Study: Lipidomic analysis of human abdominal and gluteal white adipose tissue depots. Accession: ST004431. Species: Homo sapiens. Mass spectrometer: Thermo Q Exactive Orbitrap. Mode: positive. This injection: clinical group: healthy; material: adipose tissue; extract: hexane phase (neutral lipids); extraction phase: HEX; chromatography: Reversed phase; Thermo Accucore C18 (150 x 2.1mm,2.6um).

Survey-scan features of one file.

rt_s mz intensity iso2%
842 753.544 9.4e4 -
842 349.061 8.2e4 -
842 285.243 8.1e4 -
842 850.717 7.9e4 -
845 727.528 4.8e5 -
845 734.628 4.1e5 -
845 745.597 2.9e5 -
845 831.666 8.7e4 -
845 455.314 8.0e4 -
845 417.346 7.6e4 -
845 479.262 7.2e4 -
847 657.585 2.1e5 -
847 317.115 1.3e5 -
847 558.858 7.2e4 -
850 351.100 2.5e5 -
850 904.831 2.0e5 -
850 643.571 1.7e5 -
850 573.851 1.6e5 -
850 876.731 1.3e5 -
850 546.832 1.2e5 -
850 750.625 1.0e5 -
850 414.183 1.0e5 -
850 780.635 9.6e4 -
850 719.855 9.2e4 -
850 457.273 9.1e4 -
850 358.854 8.7e4 -
850 628.500 8.6e4 -
850 396.907 8.5e4 -
850 270.280 8.2e4 -
850 268.199 7.2e4 -
853 708.612 1.2e6 -
853 429.241 1.0e6 -
853 685.437 9.0e5 12
853 701.409 7.4e5 -
853 732.614 5.7e5 -
853 740.641 3.7e5 -
853 399.179 3.4e5 -
853 755.655 2.9e5 -
853 777.638 2.8e5 -
853 515.893 2.6e5 -
853 478.844 1.3e5 -
853 372.167 1.1e5 -
853 353.269 1.1e5 -
853 372.136 1.0e5 -
853 269.248 9.9e4 -
853 504.860 9.2e4 -
853 395.288 8.4e4 -
853 575.503 8.3e4 -
853 852.797 8.2e4 -
853 860.596 7.7e4 -
853 456.141 7.1e4 -
855 681.421 3.3e5 38
855 626.573 2.7e5 -
855 631.527 1.9e5 -
855 422.327 1.7e5 -
855 459.303 1.1e5 -
855 464.895 1.1e5 -
855 290.867 1.0e5 -
855 364.343 9.8e4 -
855 330.264 9.6e4 -
855 495.835 8.9e4 -
855 263.237 8.7e4 -
855 513.420 8.1e4 -
855 681.998 8.1e4 -
855 611.545 8.1e4 -
855 833.709 8.1e4 -
855 253.180 8.0e4 -
858 620.598 4.4e5 -
858 928.762 1.2e5 -
858 902.748 9.3e4 -
858 317.886 8.6e4 -
858 561.111 8.4e4 -
861 710.593 7.3e4 -
863 559.518 1.1e5 -
863 502.412 6.2e4 -
866 765.557 1.0e6 -
866 787.539 8.6e5 -
866 260.993 4.9e5 -
866 605.512 1.2e5 -
866 514.878 7.8e4 -
866 550.417 7.6e4 -
866 326.233 6.4e4 -
869 642.568 3.4e5 -
869 784.646 1.7e5 -
869 789.601 1.1e5 -
869 761.570 9.7e4 -
869 576.536 7.7e4 -
869 725.522 6.2e4 -
872 261.111 9.3e4 -
872 889.691 8.8e4 -
872 385.874 7.6e4 -
874 549.919 8.7e4 -
874 552.198 8.1e4 -
874 651.337 7.5e4 -
874 460.364 7.1e4 -
877 720.615 1.9e5 -
877 725.571 1.2e5 -
880 668.583 5.3e5 -
880 666.604 3.6e5 -
880 673.539 3.4e5 -
880 671.560 2.9e5 -
882 694.599 4.3e5 -
882 699.555 3.2e5 -
882 782.687 2.1e5 -
882 787.642 1.5e5 -
882 391.108 7.9e4 -
882 452.234 7.8e4 -
882 315.254 7.1e4 -
885 335.126 7.2e5 -
885 394.302 1.5e5 -
885 442.302 1.2e5 -
885 442.126 1.0e5 -
890 677.513 7.7e5 15
890 508.546 2.4e5 -
890 603.535 1.3e5 -
890 858.720 1.2e5 -
890 811.642 1.1e5 -
890 426.842 7.8e4 -
890 359.205 6.9e4 -
890 453.167 6.9e4 -
893 336.129 1.7e5 -
893 415.273 1.7e5 -
893 799.643 1.0e5 -
893 884.737 9.3e4 -
893 850.718 6.9e4 -
896 654.617 8.0e5 -
896 638.657 5.2e5 -
896 758.630 2.7e5 -
896 763.586 1.7e5 -
896 863.675 1.2e5 -
896 855.647 1.1e5 -
896 614.819 8.6e4 -
896 824.768 7.8e4 -
896 266.173 7.6e4 -
898 834.719 8.3e5 -
898 839.674 7.7e5 -
898 634.614 3.1e5 -
898 341.305 2.3e5 -
898 788.645 9.1e4 -
898 644.495 8.4e4 -
898 615.487 6.6e4 -
901 813.659 7.6e5 -
901 808.703 7.4e5 -
904 424.203 9.4e4 -
906 619.528 8.3e5 -
906 393.299 5.4e5 -
906 614.573 3.4e5 -
906 469.394 7.8e4 -
909 906.260 1.4e6 79
909 860.735 7.8e5 -
909 865.690 7.3e5 -
909 881.662 9.1e4 -
909 415.106 9.0e4 -
909 455.314 8.0e4 -
912 648.630 4.6e5 -
912 878.745 2.8e5 -
912 333.300 8.9e4 -
912 883.705 8.6e4 -
914 755.560 7.8e5 16
914 905.763 2.6e5 -
914 910.716 9.4e4 -
917 765.601 1.2e6 -
917 930.776 4.1e5 -
917 781.576 2.9e5 -
917 935.735 1.9e5 -
917 852.728 1.3e5 -
917 789.681 9.2e4 -
920 628.601 1.2e6 -
920 299.110 2.4e5 -
920 794.687 2.1e5 -
920 270.279 1.2e5 -
920 702.538 1.1e5 -
920 821.743 7.9e4 -
920 651.336 7.8e4 -
920 330.264 7.7e4 -
922 904.761 4.1e5 -
922 409.332 2.6e5 -
922 537.572 2.2e5 -
922 383.316 1.6e5 -
922 799.642 1.6e5 -
922 909.718 1.5e5 -
922 754.655 1.5e5 -
922 255.232 1.1e5 -
922 392.265 9.1e4 -
922 550.418 9.1e4 -
922 502.375 8.9e4 -
922 770.852 8.6e4 -
922 531.409 8.6e4 -
925 268.199 7.7e4 -
928 791.617 1.3e6 15
928 807.591 3.1e5 -
928 425.215 2.2e5 -
928 768.671 1.8e5 -
928 773.626 1.2e5 -
930 446.889 9.1e4 -
933 670.600 9.4e5 -
933 886.750 8.5e5 -
933 891.706 7.2e5 -
933 675.554 5.9e5 -
933 677.513 3.8e5 -
933 437.876 2.4e5 -
933 709.826 9.0e4 -
936 782.583 6.3e5 -
936 787.539 4.5e5 -
936 784.645 2.9e5 -
936 789.601 2.2e5 -
936 455.314 8.0e4 -
936 425.366 7.6e4 -
938 648.630 9.0e5 -
938 622.614 6.2e5 -
938 644.596 4.3e5 -
938 269.227 2.7e5 -
938 827.675 1.1e5 -
938 377.327 8.5e4 -
938 328.358 8.4e4 -
938 259.191 7.9e4 -
938 495.835 7.9e4 -
941 454.293 9.4e4 -
941 284.910 9.4e4 -
941 407.284 8.0e4 -
944 727.586 7.3e5 12
944 817.633 5.7e5 16
944 302.145 1.9e5 -
944 833.607 1.2e5 -
944 279.180 7.8e4 -
946 722.630 1.1e6 -
946 536.439 7.7e5 -
946 743.560 1.4e5 -
946 385.154 8.9e4 -
946 652.552 8.1e4 -
946 459.303 7.7e4 -
949 451.231 3.5e5 -
949 810.663 1.9e5 -
949 490.870 1.0e5 -
949 760.823 8.3e4 -
949 319.285 8.0e4 -
949 558.858 8.0e4 -
949 480.842 8.0e4 -
949 424.203 7.8e4 -
952 696.615 1.3e6 -
952 301.141 8.9e5 -
952 701.570 8.0e5 -
952 717.544 1.5e5 -
952 770.852 7.4e4 -
954 779.617 1.7e5 -
954 308.280 9.3e4 -
957 417.346 1.2e5 -
957 909.794 1.0e5 -
957 301.901 9.2e4 -
960 620.635 1.3e6 -
960 810.718 8.5e5 -
960 843.702 8.0e5 -
960 748.645 7.1e5 -
960 815.673 6.7e5 -
960 912.767 4.8e5 -
960 642.617 4.4e5 -
960 917.722 4.3e5 -
960 753.601 4.2e5 -
960 822.719 1.5e5 -
962 447.905 3.8e5 -
962 774.661 3.2e5 -
962 702.864 1.5e5 -
962 641.839 1.3e5 -
962 507.139 1.0e5 -
965 980.278 1.2e6 91
965 812.732 4.2e5 -
965 493.426 2.6e5 -
965 425.135 2.4e5 -
965 879.705 1.5e5 -
965 943.737 1.2e5 -
965 571.461 1.1e5 -
968 874.749 2.1e5 -
968 521.457 2.0e5 -
968 782.685 1.6e5 -
968 800.563 1.4e5 -
968 805.633 1.1e5 -
970 932.791 8.7e5 -
970 467.410 4.6e5 -
970 710.695 2.3e5 -
970 465.394 2.0e5 -
970 853.690 1.3e5 -
973 812.677 9.4e5 -
973 439.379 5.0e5 -
973 883.678 4.5e5 -
973 937.750 3.5e5 -
973 736.577 2.9e5 -
973 800.676 2.7e5 -
973 519.441 2.6e5 -
973 780.670 2.6e5 -
973 848.734 2.0e5 -
973 754.653 2.0e5 -
973 774.547 1.4e5 -
973 741.531 1.3e5 -
973 829.690 1.3e5 -
973 281.174 1.0e5 -
973 433.332 1.0e5 -
973 1131.879 1.0e5 -
976 838.692 7.7e5 -
976 911.736 5.8e5 -
976 636.630 4.9e5 -
976 857.663 4.2e5 -
976 935.709 4.2e5 -
976 844.652 2.1e5 -
976 846.755 1.7e5 -
976 775.665 1.7e5 -
976 491.410 1.7e5 -
976 358.151 1.2e5 -
976 265.217 1.1e5 -
979 906.775 1.5e6 -
979 529.462 2.0e5 -
979 826.579 1.3e5 -
979 304.155 1.1e5 -
981 909.694 7.2e5 -
981 880.759 3.2e5 42
981 411.347 2.6e5 -
981 331.002 2.3e5 -
981 277.217 1.3e5 -
981 411.120 1.0e5 -
984 312.326 1.4e5 -
987 798.660 5.6e5 -
987 806.686 3.6e5 -
987 437.363 2.5e5 -
987 651.867 1.6e5 -
987 832.241 1.3e5 -
987 388.342 1.2e5 -
987 900.803 1.2e5 -
989 940.797 2.6e5 -
989 647.559 2.4e5 -
989 945.752 2.1e5 -
989 328.082 1.8e5 -
989 252.997 1.0e5 -
989 364.342 9.6e4 -
992 523.473 1.9e5 -
992 439.151 1.9e5 -
992 781.674 1.6e5 -
992 256.264 1.2e5 -
992 629.555 9.7e4 -
995 843.647 3.5e5 -
995 851.753 2.6e5 -
995 855.744 2.0e5 -
995 824.733 2.0e5 -
997 843.731 6.4e5 -
997 656.632 6.4e5 -
1000 902.780 3.4e5 -
1000 833.705 1.5e5 -
1000 275.258 1.2e5 -
1003 864.709 7.4e5 -
1003 540.470 5.8e5 -
1003 881.721 5.8e5 -
1003 833.606 4.4e5 -
1003 869.664 3.6e5 -
1003 916.742 3.0e5 -
1003 907.736 2.5e5 -
1003 921.696 1.6e5 -
1003 692.836 1.5e5 -
1003 273.185 1.3e5 -
1003 724.617 1.2e5 -
1003 641.838 1.1e5 -
1006 430.914 9.2e5 -
1006 876.765 6.0e5 -
1006 745.575 5.9e5 -
1006 423.200 3.3e5 -
1006 259.133 1.8e5 -
1006 369.888 1.7e5 -
1006 308.280 1.2e5 -
1008 313.144 8.2e5 -
1008 488.873 3.4e5 -
1008 855.705 3.4e5 -
1008 294.939 3.3e5 -
1008 565.603 2.5e5 -
1008 583.880 2.2e5 -
1008 342.373 1.0e5 -
1008 587.549 1.0e5 -
1011 536.438 1.1e6 -
1011 420.886 4.9e5 -
1011 719.559 4.4e5 -
1011 797.607 3.3e5 -
1011 270.978 1.7e5 -
1011 354.895 1.5e5 -
1011 394.302 1.1e5 -
1014 650.645 7.7e5 -
1014 771.591 5.6e5 -
1014 672.627 5.3e5 -
1014 732.616 5.2e5 -
1014 737.575 4.3e5 -
1014 251.201 2.4e5 -
1014 410.857 1.7e5 -
1014 336.129 1.4e5 -
1014 469.329 1.2e5 -
1014 411.119 1.1e5 -
1016 1054.298 1.4e6 98
1016 327.008 7.6e5 -
1016 329.005 7.3e5 -
1016 352.898 3.9e5 -
1016 505.864 1.9e5 -
1016 311.929 1.8e5 -
1016 273.262 1.3e5 -
1016 507.138 1.1e5 -
1019 556.861 2.4e5 -
1019 422.882 1.7e5 -
